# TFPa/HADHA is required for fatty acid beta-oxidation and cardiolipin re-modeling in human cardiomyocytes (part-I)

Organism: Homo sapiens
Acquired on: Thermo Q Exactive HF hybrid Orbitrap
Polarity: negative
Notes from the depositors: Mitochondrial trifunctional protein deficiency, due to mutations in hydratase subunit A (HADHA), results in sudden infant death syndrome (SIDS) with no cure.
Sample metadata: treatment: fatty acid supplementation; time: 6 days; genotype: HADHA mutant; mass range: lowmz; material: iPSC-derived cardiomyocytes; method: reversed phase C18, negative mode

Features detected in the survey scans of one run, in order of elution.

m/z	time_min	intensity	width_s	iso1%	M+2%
276.992	7.45	2.3e5	47	-	-
619.462	7.45	1.7e5	3	-	-
804.604	7.45	1.3e5	3	-	-
624.594	7.45	1.3e5	4	41	-
747.627	7.45	1.2e5	3	-	-
118.040	7.46	5.2e5	113	-	-
212.093	7.46	2.4e5	16	-	-
284.991	7.46	2.3e5	42	-	-
846.661	7.46	1.8e5	4	58	33
211.227	7.46	1.5e5	4	-	-
577.415	7.46	1.4e5	9	-	-
173.155	7.46	1.2e5	3	-	-
870.705	7.47	4.3e5	4	67	10
209.004	7.47	2.0e5	11	-	-
176.659	7.47	1.7e5	4	-	-
212.130	7.48	8.3e5	8	-	-
121.040	7.48	2.2e5	54	-	-
107.024	7.48	1.9e5	40	-	-
114.935	7.48	2.3e5	3	-	-
215.900	7.48	1.5e5	4	-	-
105.045	7.48	1.3e5	23	-	-
223.028	7.49	5.4e5	4	-	-
620.598	7.49	4.5e5	4	-	-
856.689	7.49	1.6e5	4	70	-
240.059	7.50	2.7e5	3	-	-
314.078	7.50	2.3e5	4	-	-
315.075	7.50	2.0e5	4	-	-
166.040	7.50	2.0e5	4	-	-
149.009	7.50	1.9e5	3	-	-
241.056	7.50	1.6e5	4	-	-
297.047	7.50	1.3e5	3	-	-
158.938	7.50	1.3e5	4	-	-
291.044	7.50	1.2e5	9	-	-
690.642	7.51	5.1e5	4	44	-
676.626	7.51	4.2e5	4	59	10
621.602	7.51	1.8e5	5	-	-
664.626	7.52	5.7e5	5	48	-
780.583	7.52	5.6e5	5	57	15
650.610	7.52	4.3e5	5	51	11
640.582	7.53	2.3e5	4	46	-
212.100	7.53	1.5e5	4	-	-
689.573	7.54	1.4e5	4	-	-
146.965	7.55	9.1e5	3	-	-
212.133	7.55	7.4e5	4	12	-
212.021	7.55	6.3e5	8	10	-
211.227	7.58	2.0e5	6	-	-
212.927	7.58	1.9e5	6	-	-
705.554	7.58	1.3e5	8	54	-
116.024	7.58	2.2e5	112	-	-
115.919	7.59	8.8e5	3	-	-
116.927	7.59	5.7e5	3	-	-
807.601	7.59	2.0e5	3	-	-
215.896	7.60	1.5e5	4	-	-
465.468	7.61	9.0e5	4	32	5
116.927	7.61	6.0e5	3	-	-
121.943	7.61	1.4e5	5	-	-
212.021	7.63	6.1e5	4	-	-
215.898	7.66	1.5e5	15	-	-
212.017	7.66	8.0e5	7	-	-
784.624	7.69	3.4e5	6	55	-
379.269	7.69	1.7e5	7	-	-
420.323	7.69	1.3e5	8	-	-
358.995	7.69	1.2e5	5	-	-
101.932	7.69	4.8e5	32	-	-
708.653	7.69	2.8e5	4	45	-
694.637	7.69	2.6e5	2	49	-
619.462	7.69	2.0e5	12	-	-
508.350	7.69	1.7e5	6	-	-
711.627	7.69	1.4e5	4	31	-
359.154	7.69	1.2e5	7	-	-
115.919	7.70	8.9e5	3	-	-
733.601	7.70	3.3e5	4	-	-
719.584	7.70	2.3e5	4	45	-
212.093	7.71	1.9e5	7	-	-
145.051	7.72	1.6e5	40	-	-
779.598	7.72	1.4e5	4	-	-
212.051	7.72	1.3e5	10	-	-
665.621	7.72	9.2e5	5	55	10
682.612	7.72	2.6e5	5	51	-
734.604	7.72	1.7e5	5	-	-
493.361	7.73	1.4e5	6	-	-
655.592	7.74	2.1e5	5	43	45
577.415	7.74	1.3e5	5	-	-
115.919	7.75	8.2e5	3	-	-
112.984	7.75	6.3e5	7	-	-
507.376	7.75	2.0e5	10	-	-
819.641	7.75	1.9e5	7	-	-
339.200	7.75	1.2e5	4	-	-
605.447	7.75	1.2e5	7	-	-
212.021	7.76	6.3e5	3	-	-
107.024	7.76	1.9e5	12	-	-
394.263	7.77	7.7e5	32	24	-
159.975	7.77	6.2e5	51	11	-
116.971	7.77	3.0e5	32	-	-
481.331	7.77	2.0e5	28	-	-
726.663	7.77	1.9e5	4	50	-
160.973	7.77	1.9e5	24	-	-
702.618	7.77	1.6e5	5	-	-
370.244	7.78	1.3e5	31	-	-
211.228	7.79	2.2e5	4	-	-
212.926	7.80	2.0e5	4	-	-
119.946	7.80	4.2e5	22	-	-
695.640	7.80	1.9e5	4	-	-
670.592	7.81	3.5e5	4	46	-
697.611	7.82	2.9e5	5	48	-
694.636	7.83	3.1e5	5	-	-
121.943	7.83	1.6e5	15	-	-
680.620	7.83	1.6e5	4	-	-
208.352	7.83	1.5e5	22	-	-
102.931	7.83	1.7e5	27	-	-
262.976	7.83	1.5e5	16	-	-
672.592	7.83	1.3e5	4	-	-
115.919	7.86	8.9e5	8	-	-
116.971	7.86	2.5e5	3	-	-
122.035	7.86	2.0e5	10	-	-
101.932	7.87	5.0e5	8	-	-
212.928	7.88	1.6e5	5	-	-
116.933	7.88	1.3e5	13	-	-
187.009	7.88	2.3e5	39	-	-
174.955	7.88	1.2e5	8	-	-
212.021	7.89	6.5e5	4	11	-
141.000	7.89	5.1e5	19	-	-
212.925	7.89	2.3e5	5	-	-
211.228	7.89	2.1e5	4	-	-
121.943	7.89	1.6e5	7	-	-
116.971	7.90	2.7e5	9	-	-
165.040	7.91	8.4e5	4	-	-
119.946	7.91	5.4e5	11	-	-
241.056	7.91	1.7e5	3	-	-
243.953	7.91	1.5e5	10	-	-
313.079	7.91	7.3e5	3	21	12
223.028	7.91	4.6e5	4	-	-
240.059	7.91	2.1e5	4	-	-
128.003	7.91	1.4e5	6	-	-
114.935	7.92	2.5e5	26	-	-
139.006	7.93	3.8e5	6	-	-
112.984	7.95	6.9e5	12	-	-
143.990	7.95	1.7e5	4	-	-
194.988	7.97	1.4e5	20	-	-
129.975	7.97	1.3e5	16	-	-
344.979	7.97	1.2e5	5	-	-
115.919	7.97	8.8e5	5	-	-
116.927	7.97	6.5e5	2	-	-
159.978	7.97	1.8e5	50	-	-
683.584	7.98	4.2e5	4	44	-
220.020	7.98	2.5e5	20	-	-
369.241	7.99	6.7e5	33	-	-
669.569	7.99	1.7e5	5	25	-
212.926	8.00	1.8e5	9	-	-
211.228	8.00	1.8e5	3	-	-
212.050	8.01	1.5e5	10	-	-
141.052	8.01	1.8e5	27	-	-
115.919	8.02	8.7e5	3	-	-
118.040	8.02	4.5e5	108	-	-
368.247	8.02	3.8e5	33	-	-
156.980	8.02	3.2e5	48	-	-
270.975	8.02	1.9e5	45	-	-
709.600	8.02	1.3e5	4	-	-
116.927	8.03	6.6e5	7	-	-
101.932	8.03	5.8e5	10	-	-
116.920	8.03	1.3e5	4	-	-
697.465	8.03	4.6e5	4	80	-
111.019	8.03	1.2e5	10	-	-
212.134	8.05	7.3e5	10	-	-
141.000	8.05	4.9e5	5	-	-
212.093	8.05	3.0e5	12	-	-
208.351	8.05	1.5e5	6	-	-
215.899	8.05	1.5e5	7	-	-
123.055	8.06	1.2e5	7	-	-
114.935	8.06	2.1e5	8	-	-
211.228	8.07	1.7e5	5	-	-
134.894	8.08	8.8e5	4	-	-
136.890	8.08	2.9e5	3	-	-
606.449	8.08	1.4e5	2	-	-
737.643	8.08	1.3e5	4	-	-
389.291	8.08	1.3e5	2	-	-
734.668	8.09	6.5e5	3	53	19
720.652	8.09	6.3e5	3	53	-
450.315	8.09	5.6e5	16	-	-
666.642	8.09	5.4e5	3	38	-
735.480	8.09	4.7e5	3	108	-
652.626	8.09	4.2e5	3	44	-
693.660	8.09	2.9e5	3	-	-
473.283	8.09	2.1e5	15	-	-
806.627	8.09	1.8e5	7	-	-
405.304	8.09	1.8e5	3	-	-
379.269	8.09	1.6e5	3	-	-
763.577	8.09	1.5e5	3	64	-
451.310	8.09	1.5e5	2	-	-
297.244	8.09	1.5e5	9	-	-
273.135	8.09	1.4e5	2	-	-
748.488	8.09	1.4e5	3	85	-
134.035	8.10	2.5e5	84	-	-
212.130	8.10	8.4e5	4	-	-
808.615	8.11	2.3e5	5	66	17
212.052	8.11	1.9e5	3	-	-
648.629	8.13	8.0e5	4	45	7
1048.800	8.14	1.4e5	1	-	-
258.252	8.14	1.3e5	3	-	-
150.001	8.14	1.3e5	7	-	-
805.624	8.15	2.3e5	16	-	-
383.175	8.15	2.3e5	14	-	-
177.163	8.15	1.3e5	4	-	-
360.148	8.15	1.2e5	2	-	-
678.641	8.16	6.7e5	5	50	-
619.462	8.16	4.4e5	7	-	-
359.154	8.16	3.3e5	10	-	-
294.179	8.16	1.8e5	11	-	-
352.213	8.16	1.3e5	3	-	-
692.657	8.16	1.0e6	4	57	-
316.104	8.16	4.8e5	14	22	-
819.641	8.16	4.2e5	7	56	34
507.375	8.16	3.5e5	11	33	-
577.415	8.16	2.1e5	11	54	-
211.227	8.16	2.1e5	5	-	-
255.073	8.16	1.9e5	11	-	-
465.326	8.16	1.6e5	8	-	-
777.593	8.17	3.2e5	8	49	15
212.086	8.18	9.8e5	117	-	-
215.896	8.18	1.7e5	8	-	-
208.353	8.18	1.6e5	4	-	-
113.060	8.18	1.3e5	6	-	-
212.022	8.18	3.3e5	6	-	-
212.100	8.18	1.4e5	13	-	-
256.083	8.18	1.3e5	12	-	-
214.080	8.20	6.4e5	48	-	-
114.935	8.20	2.1e5	3	-	-
620.464	8.20	1.9e5	3	-	-
341.128	8.20	1.3e5	11	-	-
212.015	8.21	7.4e5	9	-	-
212.052	8.21	1.8e5	7	-	-
239.095	8.21	1.2e5	12	-	-
345.137	8.21	1.8e5	17	-	-
279.233	8.23	1.8e5	34	19	-
158.938	8.24	1.3e5	4	-	-
212.018	8.25	8.4e5	29	-	-
151.039	8.25	1.2e5	13	-	-
212.133	8.26	7.4e5	3	12	-
253.217	8.26	1.4e5	2	-	-
139.006	8.27	6.6e5	27	-	-
136.891	8.27	3.6e5	5	-	-
114.935	8.27	2.2e5	14	-	-
135.894	8.27	1.4e5	6	-	-
171.066	8.27	1.2e5	7	-	-
212.926	8.28	2.0e5	3	-	-
211.229	8.28	1.8e5	4	-	-
212.130	8.29	8.0e5	11	-	-
119.024	8.29	2.2e5	7	-	-
223.028	8.30	8.2e5	3	-	-
240.058	8.30	3.1e5	4	-	-
241.056	8.30	2.6e5	4	-	-
149.008	8.30	1.5e5	3	-	-
297.047	8.30	1.4e5	3	-	-
166.040	8.30	1.4e5	4	-	-
212.017	8.30	8.4e5	5	-	-
493.499	8.30	4.3e5	5	40	-
112.984	8.32	7.1e5	13	-	-
208.354	8.32	1.3e5	4	-	-
208.351	8.33	1.5e5	14	-	-
215.899	8.33	1.5e5	28	-	-
209.004	8.33	1.5e5	13	-	-
111.019	8.33	1.3e5	9	-	-
276.992	8.33	1.8e5	8	-	-
368.247	8.34	3.4e5	14	-	-
481.331	8.34	2.1e5	9	20	35
270.975	8.34	1.9e5	7	-	-
119.946	8.35	2.9e5	6	-	-
508.350	8.35	1.6e5	8	-	-
299.006	8.35	1.4e5	7	-	-
243.953	8.35	1.2e5	6	-	-
212.133	8.35	7.6e5	5	9	-
394.263	8.35	5.8e5	14	29	-
122.035	8.35	2.2e5	12	-	-
220.020	8.35	2.1e5	11	-	-
160.973	8.35	1.9e5	12	-	-
116.971	8.35	1.8e5	10	-	-
369.241	8.36	5.7e5	14	29	-
749.496	8.36	2.2e5	5	50	-
102.931	8.36	2.0e5	8	-	-
141.052	8.36	1.8e5	12	-	-
143.990	8.36	1.6e5	6	-	-
116.920	8.36	1.6e5	7	-	-
303.233	8.36	1.5e5	2	-	-
795.596	8.36	1.3e5	5	69	-
698.472	8.37	2.1e5	5	84	-
284.991	8.37	1.9e5	12	-	-
212.127	8.38	3.1e5	2	-	-
158.938	8.38	1.3e5	7	-	-
212.095	8.38	1.8e5	9	-	-
749.997	8.38	1.7e5	7	-	-
212.925	8.39	2.1e5	4	-	-
211.229	8.39	2.0e5	5	-	-
211.226	8.40	1.6e5	5	-	-
212.928	8.40	1.5e5	4	-	-
136.890	8.43	2.7e5	5	-	-
263.950	8.43	1.3e5	4	-	-
134.893	8.44	8.0e5	5	-	-
137.035	8.44	1.2e5	2	-	-
297.244	8.45	1.3e5	16	-	-
119.024	8.46	2.4e5	137	-	-
113.060	8.47	1.3e5	7	-	-
117.045	8.47	1.3e5	11	-	-
508.376	8.47	1.2e5	6	-	-
211.229	8.48	1.8e5	5	-	-
820.643	8.49	3.2e5	7	-	-
341.128	8.49	1.4e5	6	-	-
619.462	8.50	5.0e5	8	41	9
777.593	8.50	3.2e5	5	55	24
114.935	8.50	2.8e5	4	-	-
605.447	8.50	2.8e5	8	48	-
473.283	8.50	2.4e5	9	38	-
383.175	8.50	2.3e5	8	-	-
493.359	8.50	2.2e5	15	-	-
405.304	8.50	2.1e5	3	-	-
339.200	8.50	2.1e5	21	-	-
256.083	8.50	1.9e5	5	-	-
255.073	8.50	1.7e5	17	-	-
891.680	8.50	1.5e5	7	66	31
265.148	8.50	1.2e5	2	-	-
293.176	8.50	9.6e5	14	-	-
420.323	8.50	2.5e5	12	-	-
212.928	8.50	1.9e5	4	-	-
258.252	8.50	1.4e5	6	-	-
344.135	8.51	1.0e6	19	21	8
819.640	8.51	4.6e5	7	-	-
302.089	8.51	3.6e5	36	-	-
805.625	8.51	3.4e5	8	54	-
379.269	8.51	2.3e5	9	-	-
577.415	8.51	2.2e5	7	54	-
821.643	8.51	1.6e5	5	-	-
269.212	8.51	1.5e5	5	-	-
434.339	8.52	3.3e5	12	-	-
298.130	8.52	3.3e5	13	-	-
311.169	8.52	2.9e5	16	-	-
763.578	8.52	2.4e5	5	48	-
759.620	8.52	1.3e5	2	50	-
212.100	8.52	1.3e5	3	-	-
282.252	8.52	1.5e5	6	-	-
214.080	8.53	6.1e5	74	-	-
239.095	8.53	1.8e5	5	-	-
339.233	8.53	1.7e5	10	-	-
369.159	8.53	1.5e5	15	-	-
294.179	8.54	1.9e5	11	-	-
150.001	8.54	1.8e5	11	-	-
465.326	8.54	1.7e5	8	-	-
451.310	8.55	1.3e5	5	-	-
141.000	8.56	5.5e5	105	-	-
212.052	8.56	1.4e5	13	-	-
212.093	8.57	2.8e5	10	-	-
263.950	8.58	1.5e5	9	-	-
737.496	8.58	1.0e6	6	-	-
212.128	8.58	6.3e5	5	-	-
135.035	8.58	1.7e5	43	-	-
212.019	8.59	8.7e5	11	-	-
158.938	8.60	1.6e5	7	-	-
737.998	8.61	9.7e5	5	51	-
146.965	8.61	7.5e5	3	-	-
115.919	8.61	8.7e5	6	-	-
106.040	8.61	4.9e5	22	-	-
212.927	8.61	2.0e5	5	-	-
211.226	8.61	2.0e5	6	-	-
259.119	8.61	1.4e5	5	-	-
222.017	8.61	1.3e5	3	-	-
114.935	8.63	2.7e5	19	-	-
166.040	8.63	1.3e5	4	-	-
223.028	8.64	4.0e5	5	-	-
165.040	8.64	1.0e6	4	-	-
297.047	8.64	1.3e5	3	-	-
507.515	8.65	1.0e6	5	31	-
240.059	8.65	1.8e5	3	-	-
241.056	8.65	1.6e5	3	-	-
116.933	8.66	1.4e5	4	-	-
212.015	8.66	7.2e5	3	-	-
212.128	8.66	6.1e5	2	-	-
115.919	8.68	9.6e5	4	-	-
276.992	8.68	2.0e5	13	-	-
212.097	8.68	1.9e5	5	-	-
137.035	8.68	1.2e5	4	-	-
159.975	8.69	8.0e5	14	-	-
220.020	8.69	2.6e5	12	-	-
212.056	8.69	2.6e5	7	-	-
178.061	8.69	1.8e5	21	-	-
143.990	8.69	1.6e5	11	-	-
128.003	8.69	1.6e5	4	-	-
171.066	8.69	1.4e5	10	-	-
129.975	8.69	1.3e5	4	-	-
174.955	8.69	1.4e5	13	-	-
262.976	8.69	1.4e5	8	-	-
508.350	8.70	1.3e5	11	-	-
212.129	8.71	6.8e5	3	-	-
243.953	8.71	1.5e5	7	-	-
712.640	8.71	1.3e5	3	-	-
750.503	8.72	2.5e5	6	90	-
226.090	8.72	1.5e5	16	-	-
102.931	8.73	1.7e5	11	-	-
121.943	8.73	1.3e5	3	-	-
115.919	8.74	9.5e5	4	-	-
119.946	8.74	3.5e5	11	-	-
121.040	8.74	2.1e5	23	-	-
116.971	8.74	2.0e5	11	-	-
